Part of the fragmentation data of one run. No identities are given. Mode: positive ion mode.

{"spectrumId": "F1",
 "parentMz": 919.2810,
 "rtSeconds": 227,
 "data": [[85.029,23],[127.042,5],[129.056,10],[145.050,29],[147.045,81],[148.050,14],[163.063,14],[165.057,7],[179.057,6],[255.086,6],[291.070,4],[291.087,14],[291.099,7],[292.092,5],[293.102,5],[303.051,90],[304.054,19],[309.098,100],[310.094,7],[310.110,6],[449.113,4],[455.154,9],[501.165,9]]}

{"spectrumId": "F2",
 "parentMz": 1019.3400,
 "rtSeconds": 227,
 "data": [[85.029,5],[129.054,12],[147.045,70],[147.069,9],[148.049,5],[163.062,10],[225.075,4],[243.083,5],[279.085,17],[287.055,92],[288.059,15],[291.085,8],[293.103,8],[293.128,5],[309.098,100],[310.099,16],[441.145,4],[455.156,6],[595.154,4]]}

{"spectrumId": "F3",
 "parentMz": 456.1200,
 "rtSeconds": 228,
 "data": [[71.050,7],[85.029,9],[129.056,6],[139.039,19],[147.045,100],[148.049,9],[219.015,5],[285.033,5],[287.056,13],[313.074,16],[325.002,31],[326.006,4],[329.033,9],[329.057,15],[381.070,7],[385.022,25],[389.050,9],[389.079,11]]}

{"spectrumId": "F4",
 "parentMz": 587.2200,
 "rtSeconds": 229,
 "data": [[71.048,5],[85.029,17],[129.055,15],[147.045,100],[147.067,7],[148.048,14],[165.055,7],[291.086,7],[309.098,44]]}

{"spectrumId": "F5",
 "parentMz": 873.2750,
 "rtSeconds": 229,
 "data": [[85.029,7],[129.055,9],[147.045,77],[147.065,6],[148.048,10],[165.055,6],[279.086,9],[287.055,63],[288.060,11],[291.086,14],[293.102,4],[309.098,100],[310.102,16],[311.104,4],[441.142,11],[455.156,5]]}

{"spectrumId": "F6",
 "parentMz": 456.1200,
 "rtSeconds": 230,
 "data": [[85.029,9],[139.039,100],[140.044,5],[147.046,48],[153.019,7],[163.039,5],[219.019,5],[223.060,4],[238.069,6],[257.060,7],[287.059,4],[288.130,5],[289.072,13],[301.071,6],[313.081,4],[325.002,17],[329.044,7],[381.066,5],[383.072,5],[385.027,5],[386.030,4],[421.082,7],[428.132,9]]}

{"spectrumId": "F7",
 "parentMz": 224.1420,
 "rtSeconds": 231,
 "data": [[79.053,11],[93.070,27],[97.969,15],[101.951,13],[121.065,28],[122.069,4],[141.959,9],[165.055,100],[166.060,10]]}

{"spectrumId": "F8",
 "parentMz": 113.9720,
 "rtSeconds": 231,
 "data": [[58.064,81],[59.074,100],[71.022,39],[72.936,19],[77.036,78],[78.979,18],[79.055,25],[89.037,21],[90.053,18],[90.997,42],[91.055,39],[97.004,17],[98.989,26]]}

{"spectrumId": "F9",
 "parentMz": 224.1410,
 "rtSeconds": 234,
 "data": [[58.064,4],[79.055,8],[93.070,42],[97.968,22],[101.951,18],[121.065,33],[137.962,5],[141.958,8],[165.055,100],[166.058,9]]}

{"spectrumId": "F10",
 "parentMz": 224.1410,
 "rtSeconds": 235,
 "data": [[58.065,5],[79.054,6],[91.054,5],[93.070,36],[97.970,14],[101.950,15],[121.065,29],[122.066,6],[141.958,9],[142.977,4],[165.056,100],[166.058,12]]}

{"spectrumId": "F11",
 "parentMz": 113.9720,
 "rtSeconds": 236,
 "data": [[58.066,14],[59.069,23],[70.063,26],[72.038,26],[72.937,17],[74.006,55],[74.095,18],[75.023,77],[77.038,100],[83.991,19],[90.047,20],[94.866,31],[98.982,28]]}

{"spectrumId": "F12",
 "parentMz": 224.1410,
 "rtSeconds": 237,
 "data": [[79.053,5],[93.070,33],[97.969,15],[101.950,14],[121.065,28],[141.959,8],[165.055,100],[166.057,9]]}

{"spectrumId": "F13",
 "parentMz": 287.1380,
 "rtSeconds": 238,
 "data": [[85.028,10],[95.087,16],[98.980,9],[121.104,10],[122.071,9],[123.044,28],[133.110,14],[139.039,64],[139.048,24],[147.044,29],[151.038,10],[153.014,14],[163.039,64],[168.914,9],[175.036,10],[182.084,13],[183.123,12],[185.144,10],[187.116,20],[188.029,10],[192.042,10],[198.958,13],[201.058,11],[201.132,11],[205.041,11],[206.934,11],[206.976,10],[207.069,22],[225.013,9],[232.006,11],[247.117,10],[249.050,33],[269.089,100],[269.122,11],[271.146,16]]}

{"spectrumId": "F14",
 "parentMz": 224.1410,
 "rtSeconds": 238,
 "data": [[58.066,5],[79.054,7],[93.071,32],[97.970,17],[101.951,19],[121.065,28],[122.067,5],[141.959,7],[165.055,100],[166.058,12]]}

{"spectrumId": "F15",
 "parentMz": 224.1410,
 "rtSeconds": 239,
 "data": [[79.054,8],[93.071,35],[97.970,18],[101.950,21],[119.050,9],[121.065,35],[141.961,8],[142.976,4],[165.055,100],[166.059,8]]}

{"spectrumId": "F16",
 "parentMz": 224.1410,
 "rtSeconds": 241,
 "data": [[79.056,8],[93.070,27],[97.969,16],[101.951,16],[121.066,35],[141.959,10],[154.050,13],[165.055,100],[166.059,11],[182.962,4]]}

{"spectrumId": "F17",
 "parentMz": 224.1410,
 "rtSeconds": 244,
 "data": [[79.054,9],[93.070,39],[97.971,12],[101.950,14],[121.064,31],[122.068,4],[141.959,9],[165.055,100],[166.058,7]]}

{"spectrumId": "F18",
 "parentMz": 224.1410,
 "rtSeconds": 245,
 "data": [[79.055,10],[93.070,29],[94.074,4],[97.969,18],[101.951,15],[119.050,7],[121.065,33],[141.962,10],[165.055,100],[166.057,14],[182.961,4]]}

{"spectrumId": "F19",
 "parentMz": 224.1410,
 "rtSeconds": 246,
 "data": [[58.065,6],[79.055,9],[93.070,34],[94.075,5],[97.969,15],[101.951,16],[119.049,5],[121.066,33],[141.960,7],[165.055,100],[166.060,9]]}

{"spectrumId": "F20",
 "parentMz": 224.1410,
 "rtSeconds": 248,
 "data": [[58.065,5],[79.053,7],[93.070,34],[97.969,19],[101.950,15],[119.051,6],[121.065,27],[141.957,8],[165.055,100],[166.056,9]]}

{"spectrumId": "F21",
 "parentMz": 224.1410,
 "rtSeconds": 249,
 "data": [[79.055,9],[91.055,6],[93.070,29],[97.969,16],[101.949,9],[101.957,7],[119.051,5],[121.064,37],[138.972,7],[141.959,7],[165.054,100],[166.058,10],[182.962,4]]}

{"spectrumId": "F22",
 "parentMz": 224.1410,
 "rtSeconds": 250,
 "data": [[79.056,10],[93.070,31],[97.969,16],[101.951,19],[121.065,20],[141.937,5],[141.961,7],[142.976,4],[165.055,100],[166.061,10]]}

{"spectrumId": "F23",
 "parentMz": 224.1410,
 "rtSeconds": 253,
 "data": [[79.054,7],[93.071,28],[94.073,4],[97.970,9],[101.951,20],[119.051,5],[121.065,28],[141.958,5],[165.056,100],[166.058,7]]}

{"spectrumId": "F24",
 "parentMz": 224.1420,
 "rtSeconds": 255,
 "data": [[79.055,10],[93.071,36],[97.969,21],[101.950,21],[119.048,5],[121.065,27],[141.960,10],[165.055,100],[166.056,12],[182.964,4]]}

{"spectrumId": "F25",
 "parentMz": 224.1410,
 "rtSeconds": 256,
 "data": [[58.066,5],[79.055,10],[93.072,25],[97.969,17],[101.949,21],[119.048,4],[121.065,30],[141.960,7],[165.055,100],[166.060,9],[195.052,4]]}

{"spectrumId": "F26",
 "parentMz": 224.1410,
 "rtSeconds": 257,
 "data": [[79.055,11],[93.070,32],[97.970,14],[101.950,22],[119.050,5],[121.066,28],[141.960,8],[165.056,100],[166.059,8]]}

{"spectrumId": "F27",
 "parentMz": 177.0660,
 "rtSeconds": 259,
 "data": [[56.964,8],[79.054,7],[90.047,5],[93.974,5],[95.976,9],[96.962,13],[97.993,15],[98.962,48],[98.984,6],[105.069,13],[109.970,6],[116.971,5],[118.043,12],[121.064,100],[133.066,77],[134.073,8],[137.962,5],[139.989,9],[146.024,5],[148.052,16],[149.032,5],[149.059,15],[162.037,7]]}

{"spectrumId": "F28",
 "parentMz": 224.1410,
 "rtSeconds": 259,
 "data": [[77.038,5],[79.056,7],[93.071,37],[94.074,4],[97.969,12],[101.950,24],[119.050,5],[121.065,32],[137.964,4],[141.961,10],[165.055,100],[166.059,14]]}

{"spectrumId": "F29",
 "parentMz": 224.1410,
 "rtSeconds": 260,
 "data": [[79.055,7],[93.070,29],[97.970,18],[101.951,20],[119.049,5],[121.065,28],[122.070,5],[141.960,12],[165.056,100],[166.056,9],[167.070,4]]}

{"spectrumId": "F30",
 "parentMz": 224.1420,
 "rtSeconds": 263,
 "data": [[79.054,9],[93.070,33],[94.071,5],[97.969,13],[101.950,25],[121.065,24],[137.964,4],[141.959,6],[165.056,100],[166.057,9]]}

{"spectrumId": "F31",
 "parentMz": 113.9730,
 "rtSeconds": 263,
 "data": [[58.069,18],[59.072,100],[72.939,20],[75.013,19],[77.037,82],[89.037,34],[91.999,32],[106.123,15],[113.970,29]]}

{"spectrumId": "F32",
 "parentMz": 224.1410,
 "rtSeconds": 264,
 "data": [[79.055,7],[93.070,33],[97.967,11],[101.950,19],[119.051,5],[121.065,28],[141.960,6],[165.055,100],[166.059,12]]}

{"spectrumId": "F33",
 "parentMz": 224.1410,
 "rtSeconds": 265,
 "data": [[79.054,9],[91.055,4],[93.070,32],[97.970,11],[101.950,19],[121.064,29],[141.956,6],[165.055,100],[166.059,11]]}

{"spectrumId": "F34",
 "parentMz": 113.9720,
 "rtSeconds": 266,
 "data": [[58.066,19],[70.032,11],[72.937,18],[73.984,17],[74.100,9],[74.936,14],[75.026,100],[77.038,63],[82.973,14],[93.003,8],[98.991,13]]}

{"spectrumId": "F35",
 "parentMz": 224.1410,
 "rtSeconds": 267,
 "data": [[58.066,5],[79.055,10],[93.070,35],[97.971,8],[101.951,17],[121.065,27],[122.069,4],[141.959,5],[165.055,100],[166.058,17]]}

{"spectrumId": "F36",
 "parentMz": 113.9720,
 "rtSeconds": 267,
 "data": [[58.066,86],[59.073,49],[72.938,100],[72.993,17],[77.038,77],[81.998,27],[91.869,17],[92.002,39],[105.069,62],[113.969,60]]}

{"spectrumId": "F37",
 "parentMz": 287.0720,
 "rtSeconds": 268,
 "data": [[50.937,8],[121.881,8],[123.043,10],[124.122,11],[127.041,10],[134.056,8],[139.039,100],[147.046,13],[151.038,15],[161.132,8],[163.031,10],[165.027,8],[165.056,10],[167.037,10],[203.151,8],[204.981,9],[207.066,9],[208.955,11],[213.152,9],[231.063,7],[249.042,7],[249.054,28],[249.982,9]]}

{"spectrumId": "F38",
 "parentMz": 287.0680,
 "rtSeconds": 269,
 "data": [[66.959,12],[71.994,14],[109.104,12],[118.913,11],[121.026,14],[123.044,24],[133.058,11],[139.041,100],[150.066,11],[151.029,11],[151.050,27],[165.055,13],[166.065,11],[167.038,46],[167.047,15],[188.034,19],[193.021,11],[203.066,13],[207.934,17],[212.035,12],[213.088,13],[215.003,14],[216.179,11],[227.052,20],[249.048,20],[249.170,13],[249.870,14],[250.055,12],[271.062,18]]}

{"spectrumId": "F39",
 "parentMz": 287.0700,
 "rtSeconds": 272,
 "data": [[66.958,10],[95.086,12],[107.087,11],[121.101,26],[123.044,15],[123.079,10],[123.121,11],[133.104,10],[135.113,11],[139.038,100],[140.036,16],[149.135,15],[151.046,22],[163.044,20],[165.057,11],[188.971,14],[201.184,11],[217.119,21],[229.876,9],[237.093,11],[240.069,11],[241.060,10],[247.025,10],[247.039,9],[248.984,12],[249.049,22],[249.875,10],[259.065,11],[273.156,12],[274.149,9]]}

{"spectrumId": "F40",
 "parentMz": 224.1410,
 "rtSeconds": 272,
 "data": [[58.065,5],[79.055,6],[93.070,33],[97.969,11],[101.950,20],[121.065,34],[122.068,5],[165.055,100],[166.060,13]]}

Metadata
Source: Camellia sinensis
Run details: material: green tea
Title: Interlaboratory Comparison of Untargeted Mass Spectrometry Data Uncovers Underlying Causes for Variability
